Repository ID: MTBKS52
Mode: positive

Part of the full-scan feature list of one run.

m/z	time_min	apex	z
146.982	15.15	3.0e1	-
469.464	15.15	1.8e1	-
455.456	15.15	1.6e1	-
428.438	15.15	1.1e1	-
101.011	15.15	4.6e1	-
110.020	15.15	4.2e1	-
101.507	15.15	3.8e1	-
676.681	15.15	3.6e1	-
145.962	15.16	6.1e1	-
652.664	15.16	4.5e1	-
483.472	15.16	2.6e1	-
102.510	15.16	1.7e1	-
568.582	15.17	8.1e1	-
581.582	15.17	3.9e1	-
628.600	15.17	3.9e1	-
575.550	15.17	3.5e1	-
663.656	15.17	3.3e1	-
113.966	15.17	2.6e1	-
355.281	15.17	1.6e1	-
578.574	15.18	9.2e1	-
115.967	15.18	7.5e1	-
636.638	15.18	7.4e1	-
494.470	15.18	6.9e1	-
664.680	15.18	5.3e1	-
241.888	15.18	2.1e1	-
659.652	15.19	3.0e1	-
137.965	15.19	2.8e1	-
100.954	15.19	2.4e1	-
601.572	15.19	2.3e1	-
295.892	15.19	1.1e1	-
112.964	15.19	1.1e1	-
616.582	15.20	6.7e1	-
624.622	15.20	5.1e1	-
583.592	15.20	3.9e1	-
567.575	15.20	6.7e1	-
515.366	15.20	4.9e1	-
146.986	15.20	3.7e1	-
570.663	15.20	1.7e1	-
112.520	15.21	9.9e1	-
620.613	15.21	7.7e1	-
494.479	15.21	7.3e1	-
690.702	15.21	3.8e1	-
369.303	15.22	7.6e1	-
602.581	15.22	7.2e1	-
660.655	15.22	5.7e1	-
672.644	15.22	5.2e1	-
605.586	15.22	4.5e1	-
516.445	15.22	2.9e1	-
512.530	15.23	7.8e1	-
575.539	15.23	5.2e1	-
101.509	15.23	4.5e1	-
651.670	15.23	4.1e1	-
625.641	15.23	4.1e1	-
581.579	15.23	4.0e1	-
110.017	15.23	3.4e1	-
668.601	15.23	3.3e1	-
225.002	15.23	1.8e1	-
634.633	15.24	8.1e1	-
572.518	15.24	7.0e1	-
492.449	15.24	5.4e1	-
165.995	15.24	5.2e1	-
527.549	15.24	4.1e1	-
156.994	15.24	2.3e1	-
138.981	15.25	4.1e1	-
592.584	15.25	9.4e1	-
618.598	15.25	8.1e1	-
145.959	15.25	6.4e1	-
624.640	15.25	6.1e1	-
504.467	15.25	4.2e1	-
570.570	15.25	3.6e1	-
520.485	15.26	8.0e1	-
186.988	15.26	7.4e1	-
125.976	15.26	2.3e1	-
746.785	15.26	1.8e1	-
306.897	15.26	1.3e1	-
574.535	15.27	8.6e1	-
662.669	15.27	5.7e1	-
485.489	15.27	2.0e1	-
113.018	15.28	9.7e1	-
100.013	15.28	6.7e1	-
676.669	15.28	5.2e1	-
142.992	15.28	5.1e1	-
110.022	15.28	3.3e1	-
478.453	15.28	3.0e1	-
685.644	15.29	2.1e1	-
571.618	15.29	1.1e1	-
622.630	15.30	8.5e1	-
577.566	15.30	5.2e1	-
541.548	15.30	4.7e1	-
137.968	15.30	2.4e1	-
113.968	15.30	2.2e1	-
643.609	15.30	2.1e1	-
560.526	15.31	9.1e1	-
560.130	15.31	8.3e1	-
658.628	15.31	6.3e1	-
574.549	15.31	9.0e1	-
532.495	15.31	6.1e1	-
558.511	15.31	6.0e1	-
656.625	15.31	5.7e1	-
569.555	15.31	3.9e1	-
